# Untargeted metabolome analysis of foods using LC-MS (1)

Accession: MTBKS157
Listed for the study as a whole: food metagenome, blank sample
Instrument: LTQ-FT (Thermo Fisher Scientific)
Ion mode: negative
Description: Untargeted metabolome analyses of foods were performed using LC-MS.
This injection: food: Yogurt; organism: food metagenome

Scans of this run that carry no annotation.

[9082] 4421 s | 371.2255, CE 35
m/z (Th) | 353.2679 | 327.2449 | 355.2431 | 277.1985 | 328.1730 | 172.9232 | 285.0597 | 223.2093 | 304.1247 | 227.2164 | 297.0609 | 185.0455
abundance | 100 | 6 | 4 | 3 | 2 | 2 | 2 | 2 | 2 | 2 | 1 | 1

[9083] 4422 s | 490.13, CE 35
m/z (Th) | 454.2674 | 444.1881 | 471.8743 | 455.0699 | 443.0080 | 402.8094 | 467.5683 | 267.1826 | 445.0026 | 293.3624 | 457.4755 | 445.6833 | 414.2043 | 447.0800 | 298.9048 | 160.9275
abundance | 100 | 7 | 6 | 4 | 3 | 2 | 2 | 2 | 2 | 2 | 2 | 1 | 1 | 1 | 1 | 1

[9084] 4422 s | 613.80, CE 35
m/z (Th) | 570.2334 | 567.1581 | 540.4190 | 595.5452 | 553.3514 | 539.0828 | 371.4165 | 577.3990 | 555.4025 | 512.4561 | 593.0577 | 485.1767 | 515.7632 | 520.4222 | 349.9826 | 423.3494 | 407.3864 | 245.9161 | 535.9921 | 571.3110 | 524.2050 | 578.1348 | 529.3604 | 568.5607 | 437.0641 | 367.2621 | 574.8099 | 375.2176 | 551.6723 | 300.2771
abundance | 100 | 100 | 83 | 76 | 67 | 67 | 61 | 59 | 57 | 48 | 47 | 47 | 45 | 45 | 44 | 41 | 38 | 37 | 35 | 34 | 29 | 28 | 26 | 24 | 22 | 18 | 18 | 16 | 15 | 13

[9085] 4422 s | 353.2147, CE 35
m/z (Th) | 335.2898 | 337.1308 | 259.2339 | 309.1890 | 317.0943 | 316.0638 | 307.1768 | 319.3915 | 318.2521 | 255.7672 | 241.0591 | 225.1032 | 145.0086 | 166.8202 | 196.9624 | 170.9184 | 169.1340 | 237.1731 | 195.1584 | 324.1023 | 211.1102 | 271.1140 | 257.0858 | 284.9936 | 281.3468
abundance | 100 | 21 | 10 | 10 | 7 | 5 | 3 | 3 | 3 | 3 | 2 | 2 | 2 | 2 | 2 | 2 | 2 | 2 | 2 | 2 | 2 | 2 | 1 | 1 | 1

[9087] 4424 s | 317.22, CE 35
m/z (Th) | 299.2280 | 273.0501 | 271.0594 | 301.2598 | 257.2182
abundance | 100 | 3 | 2 | 1 | 1

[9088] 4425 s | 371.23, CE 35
m/z (Th) | 353.3198 | 335.2607 | 297.3040 | 301.0354 | 325.0772 | 339.2614 | 311.3260 | 355.3953 | 327.2206 | 251.1721 | 291.3478 | 269.2274 | 356.2132 | 309.2681 | 185.1515 | 325.9694 | 199.1788 | 187.0213 | 178.9776 | 257.0024
abundance | 100 | 6 | 4 | 4 | 4 | 4 | 3 | 3 | 3 | 3 | 3 | 2 | 2 | 2 | 1 | 1 | 1 | 1 | 1 | 1

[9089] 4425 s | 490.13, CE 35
m/z (Th) | 454.2146 | 452.2229 | 444.1913 | 472.5372 | 480.9606 | 455.3748 | 339.9808 | 399.3854 | 395.7404 | 303.1837 | 411.3406 | 394.3276 | 343.1793 | 315.0227 | 373.3978 | 471.3585 | 404.4883 | 269.2228
abundance | 100 | 6 | 4 | 4 | 3 | 3 | 2 | 2 | 2 | 2 | 2 | 2 | 2 | 2 | 2 | 2 | 1 | 1

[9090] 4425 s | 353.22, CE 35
m/z (Th) | 335.3225 | 337.2637 | 259.2008 | 309.1234 | 251.1692 | 273.2297 | 214.9688 | 319.2995 | 318.0941 | 317.0809 | 183.0538 | 179.0493 | 315.0957 | 291.2369 | 297.1323 | 171.0943 | 243.2458 | 275.2885 | 257.1174 | 241.0620 | 211.2208 | 323.8580
abundance | 100 | 15 | 11 | 5 | 4 | 4 | 4 | 3 | 3 | 3 | 2 | 2 | 2 | 2 | 2 | 1 | 1 | 1 | 1 | 1 | 1 | 1

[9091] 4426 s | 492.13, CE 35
m/z (Th) | 456.2827 | 454.3568 | 455.2779 | 473.5482 | 417.4255 | 419.0660 | 448.2865 | 453.1596 | 431.4931 | 262.8601 | 373.4253 | 147.1834 | 409.1442 | 449.1448 | 418.2608 | 200.9134 | 475.2292 | 205.7586 | 331.1088 | 414.3765 | 446.3490
abundance | 100 | 54 | 27 | 6 | 6 | 5 | 3 | 3 | 2 | 2 | 2 | 2 | 2 | 2 | 2 | 1 | 1 | 1 | 1 | 1 | 1

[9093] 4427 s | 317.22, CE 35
m/z (Th) | 299.3141 | 301.2880 | 273.0286
abundance | 100 | 4 | 1

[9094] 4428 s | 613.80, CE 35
m/z (Th) | 523.4277 | 525.3058 | 577.3503 | 570.7443 | 433.1918 | 567.1176 | 550.2996 | 595.2291 | 568.5428 | 472.5565 | 405.2151 | 447.2549 | 586.3094 | 338.2661 | 327.9567 | 319.1922 | 535.1757 | 437.0714 | 467.3854 | 353.3143 | 569.4312 | 281.1945 | 518.3731 | 203.7952 | 448.3976 | 538.0275 | 361.1840 | 539.0193 | 333.7173 | 552.5457 | 452.2845 | 512.8122
abundance | 100 | 89 | 74 | 72 | 72 | 56 | 55 | 53 | 44 | 43 | 42 | 41 | 39 | 39 | 37 | 36 | 33 | 30 | 30 | 27 | 25 | 25 | 25 | 24 | 24 | 23 | 22 | 18 | 18 | 18 | 12 | 12

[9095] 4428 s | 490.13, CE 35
m/z (Th) | 454.2469 | 472.2264 | 452.1103 | 269.0932 | 445.5307 | 443.9905 | 425.4990 | 401.4455 | 400.3892 | 455.3588 | 406.1132 | 391.1153 | 246.1564 | 442.9642 | 402.1371
abundance | 100 | 6 | 6 | 3 | 3 | 3 | 2 | 2 | 2 | 1 | 1 | 1 | 1 | 1 | 1

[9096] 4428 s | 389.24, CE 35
m/z (Th) | 371.4330 | 343.1367 | 353.2895 | 247.1998 | 370.7420 | 361.3223 | 285.2892 | 299.1215 | 346.9584 | 225.0664 | 233.2278 | 216.8536 | 255.2456 | 293.0489 | 372.3237 | 219.1775 | 257.3048 | 303.2932 | 287.1271 | 344.9789 | 329.1449 | 373.4582 | 231.0421 | 190.9301 | 346.0548 | 245.1050 | 358.9996 | 281.2455 | 305.1510 | 141.1002 | 333.9444 | 202.8801 | 354.0962 | 338.7389 | 253.2970 | 343.8815
abundance | 100 | 16 | 13 | 13 | 12 | 8 | 7 | 7 | 6 | 6 | 5 | 5 | 5 | 4 | 4 | 4 | 4 | 4 | 4 | 3 | 3 | 3 | 3 | 3 | 3 | 3 | 3 | 2 | 2 | 2 | 2 | 2 | 2 | 2 | 2 | 2

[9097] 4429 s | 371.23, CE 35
m/z (Th) | 353.2995 | 327.1313 | 325.2877 | 337.0829 | 259.2525 | 336.1754 | 335.1895 | 297.0662 | 251.0214 | 250.3088 | 364.9959 | 281.3296 | 169.1227 | 277.3115 | 243.1800 | 285.3405 | 333.0815 | 287.1252 | 339.3458 | 343.0810 | 229.0955 | 354.2213 | 190.1603
abundance | 100 | 10 | 10 | 8 | 4 | 4 | 4 | 3 | 3 | 2 | 2 | 2 | 2 | 2 | 2 | 1 | 1 | 1 | 1 | 1 | 1 | 1 | 1

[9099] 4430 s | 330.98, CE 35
m/z (Th) | 313.3831 | 269.1083 | 234.9743 | 289.9952 | 315.2018 | 295.2954 | 285.0685 | 286.3320 | 287.0325 | 257.2761 | 137.0022 | 250.0939 | 309.3425 | 252.1562 | 273.1591 | 181.0207 | 211.2007 | 151.1575 | 199.1324 | 302.8406 | 244.8297 | 311.3351 | 215.2632 | 183.0114
abundance | 100 | 14 | 6 | 6 | 5 | 5 | 5 | 4 | 4 | 3 | 3 | 3 | 3 | 2 | 2 | 2 | 2 | 1 | 1 | 1 | 1 | 1 | 1 | 1

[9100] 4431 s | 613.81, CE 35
m/z (Th) | 529.1590 | 578.2104 | 569.0176 | 567.3694 | 516.2488 | 452.4958 | 570.2331 | 421.2270 | 551.3740 | 508.1936 | 561.2563 | 443.9746 | 420.3459 | 593.9368 | 576.8129 | 460.1874 | 469.7579 | 520.3015 | 596.6677 | 594.9683 | 260.2040 | 274.9948 | 220.7814 | 526.5728 | 549.2028 | 494.9244 | 329.0554 | 523.8391 | 598.0504 | 361.8518 | 585.3221 | 539.1232 | 550.0350 | 456.2499
abundance | 100 | 88 | 86 | 77 | 69 | 53 | 44 | 41 | 38 | 34 | 34 | 33 | 31 | 31 | 31 | 28 | 26 | 25 | 24 | 23 | 23 | 21 | 20 | 18 | 18 | 17 | 14 | 14 | 13 | 12 | 11 | 11 | 10 | 9

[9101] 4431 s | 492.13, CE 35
m/z (Th) | 456.2293 | 454.2672 | 455.4848 | 473.4981 | 457.3360 | 448.2904 | 314.2598 | 432.3987 | 474.5340 | 446.4798 | 243.0723 | 378.1144 | 419.1157 | 323.2694 | 220.8813 | 429.3000 | 411.4717 | 345.0159 | 476.4857 | 471.3460
abundance | 100 | 46 | 28 | 17 | 7 | 6 | 5 | 4 | 4 | 3 | 2 | 2 | 2 | 2 | 2 | 2 | 2 | 2 | 1 | 1

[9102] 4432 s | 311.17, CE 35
m/z (Th) | 183.0776 | 293.0918 | 267.2267 | 183.9910 | 249.2226 | 197.1047 | 215.1476 | 197.9904 | 225.0753 | 226.1126 | 293.7160 | 282.3090 | 265.2864 | 185.0446 | 211.9812 | 140.9578 | 253.1053 | 164.9779 | 295.1022 | 223.0524 | 127.1491 | 155.1245 | 237.2696 | 169.0052 | 187.0992 | 270.2367 | 227.0979 | 169.9726 | 273.0240 | 296.9400 | 267.9255 | 238.1837 | 113.0539
abundance | 100 | 54 | 20 | 16 | 15 | 8 | 6 | 5 | 5 | 4 | 3 | 3 | 3 | 3 | 3 | 2 | 2 | 2 | 2 | 2 | 2 | 2 | 2 | 2 | 2 | 1 | 1 | 1 | 1 | 1 | 1 | 1 | 1

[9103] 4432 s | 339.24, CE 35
m/z (Th) | 321.2600 | 323.3346 | 183.0246 | 295.1340 | 183.9837 | 293.2099 | 291.1072 | 283.3073 | 245.1407 | 197.0122 | 279.1291 | 199.0647 | 296.0471 | 191.0849 | 239.2321 | 277.3290 | 242.7712 | 310.3873 | 322.2726 | 249.1228 | 275.2839 | 219.7993 | 234.9617 | 312.1096 | 311.0793 | 297.3416 | 132.1660 | 303.0901 | 294.0830 | 162.8171
abundance | 100 | 27 | 20 | 15 | 11 | 6 | 4 | 3 | 3 | 3 | 3 | 2 | 2 | 2 | 2 | 2 | 2 | 2 | 2 | 2 | 2 | 2 | 1 | 1 | 1 | 1 | 1 | 1 | 1 | 1

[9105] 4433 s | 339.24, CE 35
m/z (Th) | 321.2930 | 183.0684 | 323.3424 | 295.2507 | 196.9752 | 243.2153 | 184.0297 | 322.1362 | 293.2314 | 303.2614 | 281.0584 | 229.2386 | 276.2809 | 140.9947 | 271.2064 | 267.1823 | 295.8539 | 132.9569 | 282.2122 | 129.1430 | 121.1118 | 245.1423
abundance | 100 | 21 | 13 | 10 | 7 | 4 | 3 | 2 | 2 | 2 | 2 | 2 | 1 | 1 | 1 | 1 | 1 | 1 | 1 | 1 | 1 | 1

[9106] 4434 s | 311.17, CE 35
m/z (Th) | 183.0636 | 293.3444 | 267.2603 | 249.2658 | 275.0651 | 214.9776 | 197.1340 | 184.0814 | 264.9337 | 211.2028 | 198.0642 | 225.1173 | 169.8509 | 227.0978 | 241.0808 | 167.1993 | 273.3414 | 237.1921 | 226.1031 | 253.8855 | 165.1516 | 223.2155 | 95.9262 | 185.0643 | 266.2172 | 125.0566 | 295.3115 | 292.3072 | 248.2993 | 101.0663 | 281.0076 | 166.1623 | 173.0860 | 212.1310 | 252.9273 | 176.8280
abundance | 100 | 94 | 25 | 24 | 24 | 17 | 16 | 13 | 11 | 10 | 8 | 8 | 5 | 5 | 4 | 4 | 4 | 4 | 3 | 3 | 3 | 3 | 3 | 3 | 2 | 2 | 2 | 2 | 2 | 2 | 2 | 2 | 2 | 1 | 1 | 1

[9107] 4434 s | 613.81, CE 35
m/z (Th) | 596.3178 | 595.3883 | 361.4211 | 569.5419 | 466.5718 | 556.4650 | 345.2721 | 583.3144 | 577.1276 | 515.3143 | 390.0410 | 514.2786 | 575.6439 | 541.3308 | 526.0847 | 549.6718 | 381.2178 | 410.4896 | 597.9592 | 501.4067 | 561.6917
abundance | 100 | 74 | 46 | 44 | 42 | 38 | 35 | 34 | 31 | 31 | 29 | 21 | 18 | 17 | 15 | 14 | 12 | 10 | 10 | 8 | 8

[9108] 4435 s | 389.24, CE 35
m/z (Th) | 371.2867 | 275.2277 | 247.1056 | 353.3481 | 233.1931 | 289.1889 | 343.2628 | 345.2889 | 329.6530 | 315.3593 | 352.6777 | 344.6827 | 219.0838 | 373.3760 | 185.0206 | 361.2932 | 205.2070 | 145.1427 | 266.0512 | 339.0626 | 301.2490 | 310.2555 | 293.0472 | 171.2045 | 359.4276 | 272.0175 | 327.7005 | 284.9472 | 260.9514 | 346.1518 | 173.0163 | 201.0813 | 278.1777 | 257.2013 | 351.1713 | 333.0388
abundance | 100 | 22 | 22 | 20 | 20 | 17 | 16 | 16 | 14 | 12 | 12 | 12 | 10 | 10 | 9 | 8 | 6 | 6 | 5 | 5 | 5 | 5 | 4 | 4 | 4 | 4 | 4 | 3 | 3 | 3 | 3 | 3 | 3 | 3 | 3 | 3

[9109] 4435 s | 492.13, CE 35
m/z (Th) | 456.3464 | 454.2489 | 455.3344 | 445.4411 | 474.2655 | 457.2657 | 446.5073 | 433.2721 | 471.1612 | 418.6666 | 475.1736 | 402.2710 | 364.8940 | 406.8088 | 235.9559 | 434.2366 | 309.9868 | 345.2427 | 408.0768 | 251.8067 | 461.7262 | 255.0759 | 420.8319 | 429.4978 | 469.7727 | 230.9459 | 403.8882 | 303.2730 | 431.6893 | 447.4146 | 210.0257 | 420.2091
abundance | 100 | 69 | 23 | 22 | 12 | 7 | 6 | 5 | 4 | 4 | 4 | 4 | 4 | 3 | 3 | 3 | 3 | 2 | 2 | 2 | 2 | 2 | 2 | 2 | 2 | 2 | 2 | 2 | 1 | 1 | 1 | 1

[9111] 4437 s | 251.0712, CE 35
m/z (Th) | 223.1808 | 207.1225 | 207.9672 | 148.8784 | 222.1498 | 214.8809 | 224.2436 | 168.9187 | 178.0025 | 236.0600 | 179.2292 | 206.1299
abundance | 100 | 98 | 70 | 47 | 38 | 37 | 32 | 14 | 10 | 7 | 6 | 6

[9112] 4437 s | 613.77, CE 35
m/z (Th) | 581.6010 | 595.5203 | 525.4726 | 568.2391 | 549.9627 | 570.7805 | 549.3307 | 514.9882 | 566.7890 | 517.3447 | 575.0914 | 459.1490 | 293.1906 | 241.8095 | 267.0323 | 239.1487 | 529.1221 | 337.2733 | 327.3716 | 250.9010 | 425.3657 | 569.3310 | 390.8833 | 283.1358 | 493.1035 | 353.3154 | 434.0244 | 477.0574 | 555.6478 | 402.7391 | 537.1167 | 515.7188
abundance | 100 | 82 | 69 | 42 | 35 | 26 | 22 | 17 | 16 | 15 | 14 | 12 | 11 | 11 | 11 | 11 | 11 | 10 | 9 | 9 | 9 | 8 | 8 | 7 | 7 | 7 | 7 | 7 | 7 | 6 | 5 | 5

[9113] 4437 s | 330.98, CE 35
m/z (Th) | 313.3604 | 285.1276 | 287.2847 | 315.2718 | 301.1143 | 235.1327 | 257.1634 | 310.9472 | 263.0980 | 303.0785 | 158.2009 | 247.2054 | 215.0598 | 314.1575 | 272.1213 | 295.2858 | 244.9700 | 271.1352 | 122.9091
abundance | 100 | 17 | 7 | 7 | 6 | 5 | 5 | 4 | 4 | 3 | 3 | 3 | 2 | 2 | 2 | 2 | 1 | 1 | 1

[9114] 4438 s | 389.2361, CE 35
m/z (Th) | 371.4081 | 275.2675 | 353.3827 | 261.2386 | 343.3127 | 341.1675 | 219.1059 | 233.0146 | 354.1108 | 344.9480 | 346.2208 | 355.2616 | 360.3329 | 374.6957 | 347.3011 | 290.9134 | 327.2946 | 373.3799 | 351.1543 | 329.2383 | 292.8739 | 243.2037 | 289.2552 | 318.8950 | 360.9532 | 230.9766 | 385.1006 | 175.0558 | 227.1145 | 190.9652 | 145.1288 | 370.2119 | 299.2970 | 161.1557 | 205.2603 | 344.2807
abundance | 100 | 24 | 21 | 21 | 20 | 17 | 14 | 13 | 13 | 12 | 10 | 9 | 8 | 8 | 8 | 8 | 7 | 7 | 6 | 6 | 5 | 5 | 4 | 4 | 4 | 4 | 3 | 3 | 3 | 3 | 3 | 3 | 3 | 3 | 2 | 2

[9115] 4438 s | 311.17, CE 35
m/z (Th) | 182.9582 | 293.3574 | 223.2025 | 183.9797 | 249.2521 | 275.2401 | 251.1992 | 197.1341 | 247.3002 | 215.1918 | 265.0427 | 283.2950 | 295.2217 | 269.8597 | 257.0886 | 198.1713 | 238.9692 | 267.1995 | 184.8765 | 224.2804 | 237.1463 | 268.9767 | 243.0949 | 226.8750 | 240.0137 | 168.8447 | 254.1733 | 222.2459 | 281.1357 | 141.1795 | 233.1164 | 164.9396
abundance | 100 | 77 | 21 | 15 | 14 | 13 | 10 | 10 | 10 | 9 | 5 | 5 | 4 | 3 | 3 | 3 | 3 | 3 | 3 | 3 | 2 | 2 | 2 | 2 | 2 | 2 | 2 | 2 | 2 | 2 | 1 | 1

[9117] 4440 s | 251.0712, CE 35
m/z (Th) | 223.1056 | 207.1869 | 208.1141 | 209.1477 | 222.0698 | 205.9492 | 179.0309 | 231.2102 | 183.2015 | 224.1765 | 235.1492 | 214.8025 | 163.0871 | 194.0819 | 185.1258 | 169.0617
abundance | 100 | 56 | 31 | 24 | 20 | 17 | 16 | 14 | 13 | 12 | 12 | 10 | 8 | 5 | 4 | 3

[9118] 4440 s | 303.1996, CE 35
m/z (Th) | 285.2055 | 287.2500
abundance | 100 | 2

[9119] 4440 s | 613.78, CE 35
m/z (Th) | 568.2856 | 434.0667 | 444.5334 | 577.3387 | 594.3451 | 560.1476 | 340.9427 | 554.5427 | 538.2600 | 325.3692 | 549.1795 | 551.0226 | 309.2316 | 381.2711 | 535.7581 | 545.1050 | 497.4711 | 522.7594 | 595.6251 | 529.6036 | 516.2786 | 594.9747 | 521.6874 | 567.2626 | 377.1119 | 489.4796 | 501.2267 | 274.9969 | 354.8282 | 589.0425
abundance | 100 | 99 | 80 | 74 | 62 | 61 | 58 | 55 | 48 | 44 | 43 | 40 | 28 | 26 | 26 | 24 | 23 | 20 | 19 | 18 | 18 | 18 | 17 | 17 | 17 | 17 | 14 | 13 | 13 | 13

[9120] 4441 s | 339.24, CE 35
m/z (Th) | 321.2852 | 183.0301 | 323.2117 | 295.2522 | 184.1480 | 267.2880 | 296.2091 | 293.2532 | 197.1380 | 294.1951 | 302.9614 | 268.0943 | 319.1907 | 128.9203 | 309.1979 | 153.0848 | 310.2108 | 297.3583 | 156.0952 | 302.0008 | 259.2957
abundance | 100 | 36 | 13 | 12 | 6 | 4 | 3 | 3 | 2 | 2 | 2 | 2 | 2 | 2 | 2 | 1 | 1 | 1 | 1 | 1 | 1

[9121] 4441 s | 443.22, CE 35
m/z (Th) | 407.2642 | 363.4481 | 425.0922 | 353.2512 | 408.2409 | 406.1952 | 383.2663 | 397.2754 | 385.3142 | 364.4160 | 351.3264 | 215.1997 | 400.1592 | 425.8587 | 347.1584 | 424.3431 | 269.3232 | 401.3053 | 317.0258 | 359.2308 | 398.1979 | 296.0674 | 389.4599 | 297.2495 | 301.0034 | 421.1165 | 259.1895 | 253.3067 | 362.2680 | 303.1262 | 387.3169 | 384.1303 | 315.3399 | 388.2082 | 241.2760 | 300.1013
abundance | 100 | 73 | 72 | 68 | 64 | 52 | 38 | 30 | 24 | 23 | 20 | 18 | 17 | 17 | 15 | 15 | 14 | 12 | 11 | 11 | 10 | 10 | 10 | 10 | 10 | 10 | 10 | 10 | 9 | 9 | 9 | 9 | 8 | 8 | 8 | 7

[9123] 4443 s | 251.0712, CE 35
m/z (Th) | 223.0358 | 207.0522 | 222.1595 | 208.1243 | 148.9773 | 218.9946 | 214.9162 | 233.1797 | 195.1024 | 224.1231 | 194.0903 | 178.0822 | 181.0464 | 166.9213 | 210.1683 | 169.0770 | 150.9933
abundance | 100 | 87 | 47 | 47 | 15 | 14 | 13 | 13 | 12 | 11 | 7 | 7 | 6 | 6 | 5 | 4 | 4

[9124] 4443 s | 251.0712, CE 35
m/z (Th) | 223.0495 | 207.1645 | 222.1286 | 208.2406 | 209.1711 | 223.9550 | 206.0793 | 148.9643 | 180.0144 | 178.9553 | 233.2165 | 181.0840 | 146.0509 | 130.0026 | 234.1322 | 214.9923 | 176.0920
abundance | 100 | 72 | 65 | 61 | 31 | 24 | 24 | 19 | 15 | 13 | 13 | 8 | 6 | 6 | 5 | 4 | 3

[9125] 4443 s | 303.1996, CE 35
m/z (Th) | 285.2104 | 287.2660
abundance | 100 | 3

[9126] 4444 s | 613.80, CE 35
m/z (Th) | 578.1166 | 576.6425 | 570.5636 | 508.2311 | 545.6593 | 568.9291 | 461.9802 | 367.3702 | 565.8876 | 567.4149 | 595.4040 | 575.0580 | 485.7469 | 568.2150 | 578.7390 | 557.2391 | 539.2189 | 555.8232 | 579.4297 | 596.1555 | 560.1920 | 328.1707 | 546.3944 | 282.8634 | 518.5822 | 391.3315 | 585.7542 | 541.9561 | 479.5501 | 457.4028 | 526.4012 | 317.3696 | 465.5559 | 520.7616 | 561.6849 | 499.2405
abundance | 100 | 94 | 87 | 71 | 69 | 69 | 68 | 62 | 60 | 52 | 45 | 45 | 43 | 43 | 40 | 37 | 37 | 36 | 36 | 32 | 30 | 29 | 26 | 26 | 26 | 22 | 20 | 20 | 20 | 19 | 19 | 17 | 15 | 15 | 15 | 15

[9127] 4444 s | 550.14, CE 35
m/z (Th) | 454.2985 | 514.2215 | 219.8896 | 201.7886 | 505.9609 | 527.7558 | 457.1055 | 531.9514 | 513.4303 | 460.2295 | 279.8272 | 504.2271 | 521.3757 | 313.1683 | 367.2523 | 490.2795 | 512.3054 | 523.4309 | 409.1287 | 271.0908 | 267.2641 | 403.1645 | 462.0514 | 464.0150 | 325.3716 | 355.2277 | 353.4381 | 536.5754 | 284.8888 | 236.0216 | 391.1219 | 265.1509 | 223.2110 | 298.0704 | 496.4532 | 540.8976
abundance | 100 | 36 | 28 | 25 | 21 | 20 | 19 | 16 | 14 | 12 | 8 | 7 | 6 | 6 | 6 | 6 | 5 | 5 | 5 | 5 | 4 | 4 | 4 | 4 | 4 | 4 | 4 | 4 | 4 | 3 | 3 | 3 | 3 | 2 | 2 | 2

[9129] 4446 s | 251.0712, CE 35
m/z (Th) | 223.1700 | 207.0871 | 222.1487 | 208.1637 | 224.1597 | 209.2359 | 195.2207 | 162.8169 | 179.0530 | 149.0538 | 206.1586 | 236.1157 | 225.0369 | 233.9166 | 210.2262 | 221.0807 | 233.0523 | 149.8799 | 216.8640 | 189.0930 | 164.2081
abundance | 100 | 97 | 68 | 65 | 36 | 23 | 16 | 16 | 15 | 13 | 13 | 8 | 7 | 7 | 7 | 6 | 6 | 5 | 5 | 5 | 5
